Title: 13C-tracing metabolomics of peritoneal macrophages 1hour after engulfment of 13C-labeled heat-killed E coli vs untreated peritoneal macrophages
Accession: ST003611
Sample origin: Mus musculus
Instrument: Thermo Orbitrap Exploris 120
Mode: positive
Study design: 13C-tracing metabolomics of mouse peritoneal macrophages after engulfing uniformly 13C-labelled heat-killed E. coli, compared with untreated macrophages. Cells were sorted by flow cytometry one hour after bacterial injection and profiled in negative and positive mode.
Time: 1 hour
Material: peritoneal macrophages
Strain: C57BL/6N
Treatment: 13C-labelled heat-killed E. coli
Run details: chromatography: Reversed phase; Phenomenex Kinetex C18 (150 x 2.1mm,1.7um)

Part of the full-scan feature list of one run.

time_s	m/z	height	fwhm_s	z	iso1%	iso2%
73	128.904	8.6e4	55	-	-	-
73	92.522	7.5e4	45	-	-	-
73	91.028	2.4e5	59	-	-	-
74	79.018	9.4e5	2	-	-	-
74	100.510	5.9e5	8	-	-	-
74	82.537	1.3e6	4	-	-	-
74	202.078	1.0e6	7	-	-	-
74	81.521	1.2e6	2	-	-	-
74	158.003	4.8e5	34	-	-	-
74	90.009	8.0e4	6	-	-	-
75	120.024	6.5e4	54	-	-	-
75	110.522	6.9e4	2	-	-	-
76	130.008	8.4e4	58	-	-	-
76	367.150	6.5e4	17	-	-	-
76	79.018	9.9e5	12	-	-	-
77	82.537	1.2e6	3	-	-	-
77	71.029	8.5e4	24	-	-	-
77	182.985	5.4e5	10	-	-	-
78	128.019	6.6e4	57	-	-	-
78	130.905	6.0e4	60	-	-	-
78	98.014	3.4e5	42	-	-	-
78	223.064	1.2e5	51	-	-	-
78	81.521	1.2e6	2	-	-	-
78	83.038	1.2e5	2	-	-	-
79	186.956	7.4e5	20	-	-	-
79	102.034	7.1e5	2	-	-	-
79	99.531	5.5e5	11	-	-	-
80	82.537	1.3e6	2	-	-	-
80	186.956	7.7e5	5	-	-	-
80	70.013	5.8e5	54	-	-	-
80	202.078	1.0e6	1	-	-	-
80	130.967	2.2e5	41	-	-	-
80	119.086	2.9e5	60	-	-	-
80	87.081	2.5e5	42	-	-	-
80	120.081	1.7e5	19	1	10	-
80	148.019	7.0e4	58	-	-	-
81	202.078	1.0e6	2	-	-	-
81	88.023	1.7e5	56	-	-	-
81	167.090	1.3e5	19	-	-	-
81	143.997	1.8e5	61	-	-	-
81	254.949	7.0e4	38	-	-	-
81	82.537	1.3e6	5	-	-	-
81	166.086	1.2e6	9	-	-	-
81	81.521	1.2e6	1	-	-	-
81	150.014	9.6e4	58	-	-	-
82	175.116	2.0e5	20	-	-	-
82	81.521	1.1e6	2	-	-	-
82	121.065	1.5e5	56	1	9	-
83	90.009	8.8e4	4	-	-	-
83	162.998	6.3e4	32	-	-	-
83	200.972	1.8e5	58	1	10	-
83	101.096	1.6e5	52	-	-	-
83	131.904	7.6e4	56	-	-	-
83	125.986	2.9e5	63	-	-	-
83	202.078	1.1e6	2	-	-	-
83	99.531	5.2e5	29	-	-	-
84	176.013	1.5e5	54	-	-	-
84	148.977	2.5e5	42	-	-	-
85	82.537	1.2e6	2	-	-	-
85	100.510	5.8e5	5	-	-	-
85	83.038	1.2e5	5	-	-	-
85	114.972	1.6e5	51	-	-	-
86	236.939	1.4e5	38	-	-	-
86	151.035	1.4e5	60	-	-	-
87	79.018	9.0e5	2	-	-	-
88	81.521	1.1e6	4	-	-	-
88	159.969	3.1e5	57	-	-	-
88	156.966	1.4e5	41	-	-	-
88	90.009	7.9e4	6	-	-	-
90	161.970	5.9e4	57	-	-	-
91	87.004	1.8e5	51	-	-	-
91	110.522	8.3e4	4	-	-	-
91	249.127	6.3e4	11	-	-	-
91	81.521	1.1e6	3	-	-	-
91	171.993	3.2e5	44	-	-	-
91	90.008	7.7e4	4	-	-	-
91	82.022	5.7e4	25	-	-	-
92	219.134	3.1e5	10	-	-	-
92	83.038	1.0e5	10	-	-	-
93	79.018	7.9e5	8	-	-	-
94	246.145	6.0e4	14	-	-	-
94	90.009	9.4e4	8	-	-	-
94	159.965	7.4e4	40	-	-	-
95	81.521	1.0e6	2	-	-	-
96	195.123	6.0e4	14	-	-	-
97	176.972	6.0e5	42	-	-	-
97	99.512	1.3e6	2	-	-	-
97	343.212	3.7e5	88	-	-	-
98	202.078	9.8e5	3	-	-	-
98	186.956	8.7e5	19	-	-	-
98	204.967	1.4e5	37	-	-	-
98	260.160	8.9e4	5	-	-	-
99	194.118	2.9e5	2	-	-	-
99	102.128	2.1e5	4	1	6	-
99	199.988	2.9e5	46	1	6	-
99	720.389	2.4e5	1	-	-	-
99	719.385	1.2e5	1	2	142	-
99	210.112	9.7e4	2	-	-	-
99	718.884	6.8e4	1	-	-	-
100	485.238	1.5e5	1	-	-	-
100	755.907	1.1e5	1	2	145	-
100	132.102	7.8e4	3	-	-	-
100	223.108	5.8e5	2	1	11	-
100	237.123	2.9e5	2	-	-	-
100	488.241	1.9e5	1	-	-	-
100	173.078	1.4e5	2	-	-	-
100	196.097	1.1e5	1	-	-	-
100	281.150	8.2e4	2	-	-	-
100	195.114	5.8e4	1	-	-	-
100	233.150	7.5e5	2	1	11	-
100	203.139	7.3e5	3	1	8	-
100	189.123	1.5e5	2	-	-	-
100	485.359	5.8e4	1	-	-	-
100	243.183	4.9e5	2	2	24	-
100	533.864	2.6e5	1	-	-	-
101	278.140	8.2e5	1	-	-	-
101	256.850	6.0e5	1	3	45	-
101	247.129	5.0e5	1	1	11	12
101	261.144	4.3e5	1	1	11	-
101	243.134	2.6e5	1	-	-	-
101	384.772	2.3e5	1	-	-	-
101	306.148	9.4e4	1	-	-	-
101	166.086	9.3e4	5	-	-	-
101	286.176	6.6e4	1	-	-	-
101	219.134	6.5e4	2	-	-	-
101	302.196	6.4e4	1	-	-	-
101	771.068	1.1e6	1	-	-	-
101	578.302	7.0e5	1	-	-	-
101	578.428	5.5e5	1	-	-	-
101	606.489	4.6e5	1	-	-	-
101	792.078	3.6e5	1	2	50	-
101	792.245	3.5e5	1	-	-	-
101	606.321	3.5e5	1	-	-	-
101	263.684	3.4e5	1	-	-	-
101	578.553	3.2e5	1	-	-	-
101	661.346	3.2e5	1	-	-	-
101	578.678	2.8e5	1	-	-	-
101	263.935	2.2e5	1	-	-	-
101	292.692	1.5e5	2	-	-	-
101	794.414	1.3e6	1	-	-	-
101	681.356	1.2e6	1	-	-	-
101	646.484	1.2e6	1	-	-	-
101	646.771	1.1e6	1	-	-	-
101	770.567	1.1e6	1	3	147	-
101	794.246	1.1e6	1	3	125	-
101	661.060	1.0e6	1	-	-	-
101	754.231	9.8e5	1	-	-	-
101	794.747	9.3e5	1	-	-	-
101	646.914	8.7e5	1	-	-	-
101	565.925	8.4e5	1	-	-	-
101	754.064	7.6e5	1	3	105	-
101	566.050	7.5e5	1	-	-	-
101	681.499	7.1e5	1	-	-	-
101	662.775	6.7e5	1	-	-	-
101	565.799	6.6e5	1	2	45	-
101	754.565	5.9e5	1	-	-	-
101	660.487	5.9e5	1	-	-	-
101	661.203	5.9e5	1	-	-	-
101	770.400	5.8e5	1	1	58	-
101	596.062	5.7e5	1	-	-	-
101	566.175	5.7e5	1	-	-	-
101	250.191	5.6e5	1	2	31	-
101	680.783	5.3e5	1	-	-	-
101	648.629	5.3e5	1	-	-	-
101	647.057	5.2e5	1	-	-	-
101	773.237	5.2e5	1	-	-	-
101	648.773	4.7e5	1	-	-	-
101	648.486	4.6e5	1	-	-	-
101	567.802	4.5e5	1	-	-	-
101	596.312	4.4e5	1	-	-	-
101	646.341	4.2e5	1	-	-	-
101	663.061	4.0e5	1	-	-	-
101	794.079	4.0e5	1	1	68	-
101	567.677	3.8e5	1	-	-	-
101	648.916	3.5e5	1	-	-	-
101	217.105	2.8e5	1	-	-	-
101	753.896	2.7e5	1	-	-	-
101	565.674	2.6e5	1	-	-	-
101	567.927	2.6e5	1	-	-	-
101	756.734	2.2e5	1	-	-	-
101	649.058	1.4e5	1	-	-	-
101	751.893	1.3e5	1	-	-	-
101	594.686	1.1e5	1	-	-	-
101	195.123	1.1e5	2	-	-	-
101	594.811	9.0e4	1	-	-	-
101	672.780	7.7e4	1	-	-	-
101	274.176	7.1e4	1	-	-	-
102	81.521	1.1e6	9	-	-	-
102	708.704	1.4e5	1	-	-	-
102	261.857	1.3e5	1	-	-	-
102	293.191	1.1e5	1	-	-	-
102	313.122	9.5e4	1	-	-	-
102	232.154	9.0e4	2	-	-	-
102	730.211	6.7e4	1	-	-	-
102	192.138	6.6e4	2	-	-	-
102	253.118	6.4e5	1	-	-	-
102	298.097	3.5e5	1	1	23	-
102	235.111	2.9e5	1	-	-	-
102	110.522	1.2e5	5	-	-	-
102	240.192	9.0e4	2	-	-	-
